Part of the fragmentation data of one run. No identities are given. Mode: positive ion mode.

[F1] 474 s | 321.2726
(79.0525, 176)
(81.0679, 213)
(91.0526, 581)
(93.0680, 568)
(95.0480, 160)
(95.0842, 1000)
(105.0685, 502)
(107.0840, 474)
(109.1002, 536)
(113.0577, 293)
(117.0671, 137)
(119.0842, 346)
(121.0995, 286)
(131.0837, 252)
(133.1002, 302)
(135.1150, 238)
(145.0998, 214)
(147.1156, 225)

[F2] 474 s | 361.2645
(95.0851, 361)
(98.9742, 1000)
(102.9651, 180)
(109.0999, 237)
(110.0997, 219)
(116.9823, 316)
(119.0826, 160)
(134.9940, 178)
(159.0768, 183)
(177.1232, 155)
(178.1130, 143)
(189.1186, 285)
(191.1184, 136)
(277.0853, 163)
(322.2781, 170)
(335.2226, 347)
(359.2302, 153)
(359.3487, 191)

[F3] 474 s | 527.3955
(95.0852, 46)
(98.9741, 176)
(109.1005, 44)
(116.9841, 63)
(134.9942, 40)
(180.1171, 39)
(189.1213, 1000)
(190.1233, 35)
(198.1265, 801)
(207.1332, 54)
(232.0606, 39)
(321.2781, 96)
(335.2234, 84)
(358.2637, 519)
(358.7645, 265)
(359.2638, 67)
(377.2354, 290)
(378.2388, 95)

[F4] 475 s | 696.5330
(189.1212, 179)
(198.1268, 341)
(207.1328, 23)
(358.2626, 1000)
(358.7642, 461)
(359.2655, 129)
(359.7681, 28)
(360.2588, 20)
(361.2704, 863)
(362.2750, 59)
(377.2363, 84)

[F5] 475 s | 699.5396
(189.1211, 71)
(198.1267, 121)
(358.2625, 347)
(358.7642, 198)
(359.2655, 61)
(361.2703, 1000)
(362.2737, 220)
(363.2770, 27)
(377.2362, 31)

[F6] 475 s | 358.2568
(95.0839, 233)
(98.9736, 1000)
(109.1003, 180)
(116.9834, 378)
(123.1172, 108)
(134.9941, 141)
(135.1167, 102)
(153.0049, 82)
(159.1104, 88)
(163.1464, 80)
(168.1176, 143)
(177.1218, 87)
(180.1163, 103)
(189.1231, 367)
(198.1258, 236)
(321.2794, 133)
(322.2787, 77)
(335.2227, 219)

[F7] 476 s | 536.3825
(95.0838, 185)
(98.9746, 265)
(109.0998, 318)
(123.1159, 180)
(187.0248, 226)
(189.1219, 804)
(198.1266, 1000)
(227.0228, 186)
(241.0368, 253)
(263.2361, 226)
(321.2784, 427)
(322.2845, 172)
(358.2602, 208)
(377.2357, 632)
(378.2402, 178)
(393.2059, 628)
(395.2114, 375)
(396.2187, 311)

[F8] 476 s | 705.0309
(189.1213, 332)
(198.1268, 445)
(263.2356, 64)
(321.2787, 200)
(358.2625, 1000)
(358.7645, 480)
(359.2654, 105)
(361.2696, 137)
(362.2731, 151)
(363.2789, 128)
(366.2607, 97)
(367.2544, 128)
(367.2778, 181)
(377.2353, 170)
(393.2068, 253)
(395.2080, 200)
(396.2119, 76)
(397.2037, 88)

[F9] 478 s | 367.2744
(95.0829, 84)
(97.0666, 92)
(98.9725, 182)
(107.0837, 81)
(116.9835, 96)
(130.9993, 154)
(135.1122, 73)
(149.0060, 130)
(167.0226, 108)
(183.0307, 110)
(185.0083, 70)
(187.0176, 88)
(189.1194, 135)
(203.0177, 97)
(209.0078, 83)
(237.1124, 68)
(337.1967, 99)
(367.2796, 1000)

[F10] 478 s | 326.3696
(91.0532, 39)
(123.0755, 40)
(130.1251, 38)
(171.0254, 41)
(184.2056, 94)
(186.2206, 1000)
(187.2230, 143)
(200.1300, 37)
(211.0944, 41)

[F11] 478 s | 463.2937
(107.0846, 43)
(149.0970, 34)
(163.1466, 32)
(164.0797, 75)
(165.0902, 1000)
(166.0925, 31)
(167.0985, 31)
(179.0697, 163)
(187.1458, 31)
(203.1043, 38)
(205.1214, 148)
(206.1253, 39)
(207.1217, 28)
(401.3509, 28)
(403.2820, 101)
(405.2825, 29)
(405.3131, 34)
(444.3690, 29)

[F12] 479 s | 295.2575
(95.0488, 523)
(103.0521, 45)
(109.0709, 41)
(113.0575, 1000)
(114.0611, 134)
(127.0733, 109)
(137.0982, 41)
(139.0162, 45)
(149.1311, 60)
(163.0254, 55)
(197.1429, 46)
(295.2607, 62)

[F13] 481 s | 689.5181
(97.0290, 27)
(143.0728, 35)
(265.1176, 34)
(270.2119, 26)
(317.2488, 46)
(333.1679, 35)
(335.2537, 484)
(336.2599, 82)
(337.2636, 34)
(375.2420, 32)
(376.2441, 28)
(377.2657, 1000)
(378.2693, 161)
(379.2807, 34)
(393.2235, 34)
(621.9977, 29)
(622.0414, 27)
(687.4806, 28)

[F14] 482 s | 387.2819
(95.0844, 60)
(135.0810, 65)
(147.1171, 49)
(151.0746, 380)
(152.0762, 47)
(160.0887, 46)
(161.0911, 46)
(163.1143, 71)
(175.1106, 204)
(176.0832, 74)
(176.1111, 45)
(177.0916, 252)
(189.1260, 86)
(191.1055, 1000)
(192.1081, 103)
(203.1422, 50)
(205.1196, 239)
(329.2028, 47)

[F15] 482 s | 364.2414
(95.0859, 100)
(98.9727, 40)
(107.0791, 30)
(108.0442, 132)
(109.1014, 50)
(110.0570, 63)
(136.0373, 1000)
(137.0410, 60)
(138.0570, 42)
(145.1025, 50)
(154.0506, 102)
(162.1320, 31)
(189.1618, 62)
(203.1798, 56)
(211.2041, 42)
(320.2586, 44)
(346.2379, 128)
(347.2444, 38)

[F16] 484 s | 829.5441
(151.0742, 29)
(172.0480, 21)
(277.2188, 68)
(353.1614, 22)
(371.2219, 26)
(419.2101, 21)
(426.2720, 1000)
(427.2798, 994)
(428.2851, 118)
(461.2268, 57)
(476.2095, 20)
(483.2068, 23)
(485.3522, 30)
(515.2676, 20)
(555.3482, 21)
(574.3125, 44)
(827.5460, 27)

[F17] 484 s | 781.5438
(151.0720, 148)
(277.2154, 47)
(317.2455, 81)
(357.2742, 123)
(375.2443, 171)
(376.2562, 64)
(377.2651, 1000)
(378.2680, 166)
(426.2711, 749)
(427.2776, 476)
(428.2869, 99)
(439.2774, 78)
(443.2332, 61)
(444.2548, 48)
(449.2697, 51)
(461.2604, 120)
(483.1810, 46)
(501.1912, 56)

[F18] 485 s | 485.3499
(181.0771, 112)
(194.1253, 73)
(293.1668, 96)
(321.2765, 1000)
(322.2740, 85)
(329.1955, 69)
(330.1972, 79)
(336.1453, 65)
(383.1457, 64)
(443.2531, 66)
(466.3616, 70)
(482.3491, 143)
(483.3542, 228)

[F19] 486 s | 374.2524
(93.0688, 33)
(105.0702, 39)
(107.0855, 72)
(119.0824, 35)
(121.1002, 38)
(131.0005, 182)
(145.1008, 42)
(149.0110, 220)
(167.0230, 114)
(245.2234, 45)
(263.2361, 65)
(319.1511, 42)
(319.1927, 228)
(320.1955, 66)
(337.2046, 1000)
(337.2777, 47)
(338.2082, 165)
(355.2163, 82)

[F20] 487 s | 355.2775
(91.0522, 237)
(93.0676, 236)
(95.0840, 1000)
(105.0683, 257)
(107.0838, 427)
(109.0989, 836)
(119.0843, 396)
(121.1002, 316)
(123.1148, 374)
(133.0994, 421)
(135.1152, 288)
(137.1308, 181)
(147.1151, 440)
(149.1335, 225)
(161.1309, 335)
(175.1475, 302)
(245.2264, 521)
(263.2366, 669)

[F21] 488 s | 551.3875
(109.1007, 53)
(123.1144, 51)
(130.9997, 126)
(149.0119, 155)
(167.0223, 199)
(175.1490, 53)
(197.1188, 221)
(223.0498, 63)
(243.1427, 76)
(263.2380, 149)
(319.1936, 275)
(337.2042, 1000)
(337.2735, 77)
(338.2085, 219)
(355.2145, 94)
(374.2566, 186)
(374.7570, 86)
(393.2308, 74)

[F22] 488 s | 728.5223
(149.0118, 27)
(167.0220, 24)
(197.1190, 144)
(206.1241, 45)
(243.1430, 66)
(263.2365, 42)
(319.1932, 47)
(337.2052, 172)
(337.2715, 51)
(338.2088, 31)
(374.2575, 668)
(374.7598, 333)
(375.2552, 144)
(376.2515, 31)
(377.2653, 1000)
(378.2696, 99)
(393.2317, 47)

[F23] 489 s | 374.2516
(91.0507, 35)
(95.0830, 70)
(96.0910, 35)
(100.9911, 30)
(105.0692, 39)
(109.1014, 49)
(119.0813, 34)
(123.1166, 45)
(131.0011, 140)
(147.1130, 45)
(149.0100, 191)
(167.0226, 140)
(263.2363, 46)
(319.1942, 300)
(337.2043, 1000)
(337.2701, 36)
(338.2067, 137)
(355.2169, 98)

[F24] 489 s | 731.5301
(197.1187, 41)
(337.2049, 60)
(374.2584, 125)
(374.7593, 74)
(375.2509, 82)
(376.2537, 21)
(377.2654, 1000)
(378.2690, 228)
(379.2708, 38)

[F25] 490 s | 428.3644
(85.0275, 1000)
(109.0967, 215)
(129.0778, 152)
(144.0991, 384)
(149.0934, 220)
(151.0734, 546)
(165.0904, 398)
(167.0643, 168)
(177.0913, 630)
(179.0638, 171)
(191.1041, 523)
(205.1208, 262)
(217.1226, 192)
(311.2922, 728)
(312.2954, 147)
(337.2039, 588)
(369.2985, 365)
(370.3037, 210)

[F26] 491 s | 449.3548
(109.0987, 63)
(135.0767, 55)
(151.0741, 1000)
(152.0799, 98)
(165.0902, 545)
(166.0921, 48)
(177.0538, 51)
(177.0892, 288)
(184.9491, 62)
(190.0941, 41)
(191.1060, 562)
(192.1100, 102)
(203.1077, 42)
(205.1229, 375)
(206.1292, 51)
(217.1197, 41)
(231.1389, 42)
(337.2710, 40)

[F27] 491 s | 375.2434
(107.0781, 186)
(122.0848, 137)
(131.0010, 233)
(136.0427, 168)
(149.0957, 157)
(154.0454, 233)
(165.0194, 143)
(167.0305, 289)
(176.9643, 193)
(189.0128, 153)
(191.0241, 204)
(213.0802, 137)
(239.0317, 148)
(281.0986, 168)
(319.1920, 199)
(335.1913, 155)
(337.2058, 1000)
(338.2150, 251)

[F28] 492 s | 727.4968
(375.2498, 1000)
(376.2530, 201)
(377.2635, 130)
(378.2668, 22)

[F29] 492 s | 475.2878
(93.0708, 35)
(95.0842, 24)
(149.0116, 24)
(161.1306, 22)
(165.0892, 67)
(196.0647, 39)
(197.0707, 22)
(212.0883, 24)
(251.0459, 1000)
(252.0521, 116)
(253.0475, 23)
(307.1093, 661)
(308.1119, 109)
(317.1855, 32)
(335.1936, 30)
(337.2110, 52)
(363.1707, 491)
(364.1714, 129)

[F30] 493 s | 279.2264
(79.0522, 138)
(81.0689, 270)
(82.0637, 121)
(91.0524, 155)
(93.0682, 292)
(95.0839, 1000)
(96.0882, 198)
(97.0655, 168)
(105.0665, 236)
(107.0856, 303)
(109.1003, 717)
(121.1004, 348)
(123.1152, 319)
(131.0847, 118)
(133.1030, 118)
(135.1147, 178)
(137.1305, 171)
(145.1032, 217)

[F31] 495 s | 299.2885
(79.0521, 57)
(81.0679, 220)
(82.0573, 25)
(82.0701, 39)
(93.0655, 117)
(95.0835, 1000)
(97.1025, 115)
(98.0838, 28)
(107.0834, 49)
(109.0989, 529)
(110.0994, 57)
(111.1170, 52)
(112.1147, 26)
(116.9810, 25)
(123.1151, 96)
(137.1301, 40)
(153.0412, 26)
(162.9941, 37)

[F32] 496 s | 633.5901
(81.0677, 105)
(95.0843, 778)
(97.0992, 244)
(109.0995, 1000)
(111.1144, 358)
(123.1153, 564)
(125.1320, 165)
(137.1306, 287)
(151.1479, 178)
(165.1613, 80)
(207.2084, 121)
(221.2232, 92)
(263.2737, 500)
(264.2759, 135)
(281.2817, 620)
(282.2863, 151)
(299.2936, 313)
(300.2960, 127)

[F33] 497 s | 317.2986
(79.0517, 82)
(81.0679, 176)
(83.0840, 49)
(91.0538, 60)
(93.0686, 80)
(95.0837, 1000)
(96.0885, 46)
(97.0976, 58)
(109.0997, 624)
(110.1027, 54)
(111.1163, 32)
(123.1144, 192)
(137.1306, 33)
(151.1456, 25)
(297.2061, 26)

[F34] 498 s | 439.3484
(95.0834, 290)
(107.0859, 133)
(119.0836, 251)
(121.0992, 230)
(133.1002, 122)
(135.1165, 183)
(147.1147, 210)
(149.1324, 189)
(161.1313, 271)
(177.1614, 127)
(189.1630, 593)
(191.1796, 294)
(201.1621, 332)
(203.1776, 1000)
(204.1837, 150)
(205.1935, 329)
(217.1939, 128)
(393.3520, 134)

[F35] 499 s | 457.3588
(95.0837, 99)
(109.0978, 104)
(121.0989, 119)
(133.0993, 116)
(135.1137, 138)
(147.1164, 124)
(163.1467, 117)
(175.1488, 96)
(189.1628, 392)
(191.1790, 782)
(192.1824, 108)
(203.1790, 1000)
(204.1824, 172)
(205.1947, 84)
(231.2112, 104)
(249.1836, 210)
(436.2830, 135)
(437.2874, 119)

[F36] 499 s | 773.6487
(109.1001, 240)
(163.1471, 98)
(189.1619, 168)
(191.1797, 1000)
(192.1824, 174)
(203.1789, 601)
(205.1967, 95)
(235.1702, 146)
(249.1841, 372)
(250.1847, 108)
(317.1799, 168)
(335.1887, 270)
(375.2525, 92)
(393.3511, 127)
(417.2554, 88)
(419.2725, 140)
(439.3517, 149)
(457.3260, 88)

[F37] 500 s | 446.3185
(109.1012, 73)
(119.0475, 64)
(121.0752, 48)
(123.0427, 180)
(135.1124, 47)
(136.0751, 1000)
(137.0777, 141)
(139.1123, 50)
(147.0451, 182)
(149.0965, 126)
(149.1321, 66)
(165.0195, 58)
(165.0541, 405)
(165.0904, 215)
(166.0551, 90)
(169.0179, 73)
(182.0796, 315)
(183.0838, 58)

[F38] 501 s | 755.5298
(343.2571, 25)
(374.3019, 582)
(375.2495, 1000)
(375.3048, 126)
(376.2531, 210)
(377.2533, 28)
(399.2478, 51)
(400.2532, 40)
(401.2672, 119)
(402.2690, 40)
(403.2810, 604)
(404.2863, 134)

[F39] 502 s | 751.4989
(125.0183, 24)
(374.2402, 39)
(374.3023, 1000)
(375.2495, 520)
(375.3067, 123)
(376.2484, 51)
(399.2492, 287)
(400.2537, 91)
(401.2649, 242)
(403.2784, 270)
(404.2922, 21)

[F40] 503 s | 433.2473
(93.0686, 188)
(95.0845, 167)
(107.0853, 136)
(121.0986, 375)
(123.1144, 195)
(151.0740, 552)
(165.0943, 154)
(177.0920, 190)
(189.0884, 119)
(191.1080, 167)
(203.1011, 223)
(291.2279, 142)
(298.0835, 116)
(300.2466, 118)
(311.2950, 134)
(373.2339, 1000)
(374.2354, 217)
(431.2392, 175)

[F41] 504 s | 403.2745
(95.0838, 674)
(107.0861, 299)
(116.9672, 332)
(119.0858, 478)
(121.1007, 419)
(125.9888, 332)
(131.0813, 292)
(133.0989, 339)
(133.9746, 1000)
(134.9933, 379)
(137.0601, 412)
(151.0729, 336)
(158.0186, 273)
(247.9338, 532)
(300.9752, 329)
(333.9403, 316)
(343.2584, 545)
(401.2601, 595)

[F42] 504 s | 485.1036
(115.0940, 425)
(162.9518, 469)
(178.0486, 505)
(185.1645, 425)
(187.0317, 367)
(215.1736, 396)
(216.0153, 443)
(223.0670, 622)
(225.0413, 807)
(226.0389, 472)
(227.0428, 861)
(283.0265, 392)
(283.0651, 360)
(287.0114, 360)
(300.0643, 894)
(301.0601, 1000)
(356.3289, 851)
(483.3406, 425)

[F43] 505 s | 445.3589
(137.0952, 70)
(149.0949, 34)
(165.0902, 1000)
(166.0933, 110)
(177.0902, 59)
(189.0907, 31)
(191.1047, 27)
(203.1061, 172)
(204.1102, 21)
(217.1217, 30)

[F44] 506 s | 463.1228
(149.0953, 76)
(165.0906, 522)
(166.0940, 97)
(203.1052, 494)
(204.1118, 54)
(207.0331, 90)
(223.0639, 468)
(224.0621, 67)
(225.0430, 1000)
(226.0432, 219)
(227.0386, 117)
(229.1219, 90)
(281.0491, 153)
(283.0360, 84)
(285.0086, 206)
(299.0620, 989)
(300.0606, 338)
(301.0566, 139)

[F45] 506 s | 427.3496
(109.0997, 51)
(144.0806, 51)
(149.0951, 169)
(151.0736, 77)
(165.0897, 1000)
(166.0940, 103)
(177.0884, 73)
(179.1045, 42)
(189.0891, 345)
(190.0903, 55)
(191.1054, 69)
(203.1065, 817)
(204.1098, 172)
(205.1261, 42)
(217.1219, 109)
(231.1391, 108)
(410.3070, 86)
(427.3521, 92)

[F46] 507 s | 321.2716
(77.0410, 37)
(81.0698, 35)
(83.0843, 38)
(91.0569, 39)
(93.0702, 68)
(95.0473, 329)
(99.0430, 34)
(107.0813, 64)
(109.0634, 74)
(113.0584, 1000)
(117.0685, 39)
(119.0850, 77)
(121.0984, 83)
(133.1002, 59)
(134.1085, 52)
(135.1129, 35)
(145.0996, 111)
(181.1207, 56)

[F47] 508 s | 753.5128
(125.0202, 25)
(374.2959, 26)
(375.2498, 1000)
(376.2549, 181)
(377.2595, 28)
(401.2657, 886)
(402.2694, 227)
(403.2789, 127)
(404.2868, 25)

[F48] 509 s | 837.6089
(184.0711, 70)
(213.0505, 33)
(275.2305, 25)
(338.2269, 25)
(358.2212, 33)
(373.1791, 29)
(374.3036, 43)
(375.2492, 210)
(376.2556, 51)
(393.2363, 23)
(427.2112, 34)
(457.2277, 30)
(463.2479, 35)
(483.3375, 24)
(484.3605, 62)
(485.3573, 1000)
(486.3620, 328)
(487.3774, 40)

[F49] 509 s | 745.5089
(125.0186, 29)
(333.2382, 26)
(375.2501, 1000)
(376.2535, 247)
(377.2555, 31)
(393.2605, 961)
(394.2647, 252)
(395.2654, 29)

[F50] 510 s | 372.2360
(93.0675, 235)
(95.0852, 1000)
(97.0997, 291)
(98.9733, 212)
(109.0965, 579)
(113.0585, 490)
(121.1003, 256)
(134.9961, 265)
(140.9853, 283)
(177.0022, 389)
(184.1141, 301)
(187.0292, 297)
(201.0054, 315)
(293.2450, 588)
(331.2048, 232)
(349.2025, 892)
(350.2067, 338)
(367.2128, 545)

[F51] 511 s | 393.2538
(95.0840, 216)
(98.9739, 234)
(117.0695, 240)
(125.0195, 375)
(130.9991, 279)
(131.0871, 323)
(133.1065, 245)
(159.0093, 214)
(161.0668, 206)
(165.0915, 214)
(167.0365, 271)
(169.0331, 255)
(173.0080, 268)
(183.0495, 341)
(211.1507, 255)
(307.1891, 323)
(333.2354, 1000)
(334.2378, 419)

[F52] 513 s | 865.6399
(227.1055, 38)
(321.2771, 78)
(322.2788, 20)
(403.2830, 339)
(404.2844, 106)
(483.3438, 134)
(484.3500, 219)
(485.3592, 1000)
(486.3623, 300)
(487.3627, 43)

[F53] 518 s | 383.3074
(81.0689, 152)
(91.0531, 514)
(93.0685, 557)
(95.0839, 731)
(105.0662, 559)
(107.0848, 595)
(109.0992, 455)
(119.0831, 270)
(121.0994, 1000)
(123.1134, 213)
(133.0999, 359)
(135.1142, 573)
(147.1173, 304)
(149.1303, 220)
(161.1302, 289)
(175.1494, 184)
(287.2720, 152)
(323.2272, 265)

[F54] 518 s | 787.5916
(401.2649, 127)
(402.2681, 129)
(403.2791, 70)
(405.2968, 1000)
(406.2998, 283)
(407.3056, 34)

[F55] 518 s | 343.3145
(77.0374, 70)
(81.0672, 113)
(83.0840, 68)
(91.0517, 130)
(93.0681, 470)
(95.0848, 1000)
(97.0990, 80)
(105.0679, 56)
(107.0848, 588)
(109.0995, 505)
(121.0998, 910)
(122.1010, 65)
(123.1128, 214)
(135.1171, 611)
(149.1326, 391)
(163.1515, 99)
(247.2388, 63)
(248.2431, 64)

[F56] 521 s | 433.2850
(95.0866, 221)
(135.1146, 274)
(151.0744, 1000)
(154.9941, 194)
(161.1334, 174)
(165.0197, 166)
(168.9335, 223)
(174.0019, 223)
(177.0916, 352)
(178.0984, 155)
(191.1071, 221)
(205.1205, 217)
(219.2093, 194)
(311.1547, 200)
(311.1874, 413)
(329.2033, 276)
(331.2601, 258)
(373.2693, 282)

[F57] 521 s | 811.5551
(401.2663, 199)
(402.2699, 50)
(433.2922, 1000)
(434.2946, 246)
(435.2972, 30)

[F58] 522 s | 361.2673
(91.0504, 117)
(93.0687, 169)
(95.0474, 1000)
(95.0842, 171)
(96.0505, 90)
(105.0679, 136)
(107.0465, 280)
(107.0839, 116)
(109.1008, 79)
(117.0687, 120)
(119.0842, 163)
(121.0632, 168)
(121.0987, 86)
(131.0848, 182)
(135.0780, 100)
(143.0857, 88)
(171.1180, 80)
(205.1581, 88)

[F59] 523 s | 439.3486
(107.0832, 94)
(109.0993, 93)
(119.0848, 101)
(121.0999, 169)
(133.1000, 102)
(135.1158, 159)
(147.1172, 173)
(149.1312, 170)
(161.1305, 127)
(163.1483, 103)
(175.1465, 95)
(189.1631, 517)
(191.1783, 520)
(201.1634, 173)
(203.1789, 1000)
(204.1831, 165)
(205.1915, 169)
(215.1799, 98)

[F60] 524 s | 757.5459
(379.2809, 209)
(380.2851, 51)
(401.2653, 1000)
(402.2682, 284)
(403.2734, 38)

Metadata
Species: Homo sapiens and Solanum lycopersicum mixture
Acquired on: maXis
Study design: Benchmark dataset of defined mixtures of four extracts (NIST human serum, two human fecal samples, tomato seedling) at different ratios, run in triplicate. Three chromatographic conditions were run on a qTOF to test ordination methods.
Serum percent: 0
Material: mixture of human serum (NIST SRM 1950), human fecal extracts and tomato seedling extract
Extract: 70/30 methanol/water, SPE Oasis HLB
Title: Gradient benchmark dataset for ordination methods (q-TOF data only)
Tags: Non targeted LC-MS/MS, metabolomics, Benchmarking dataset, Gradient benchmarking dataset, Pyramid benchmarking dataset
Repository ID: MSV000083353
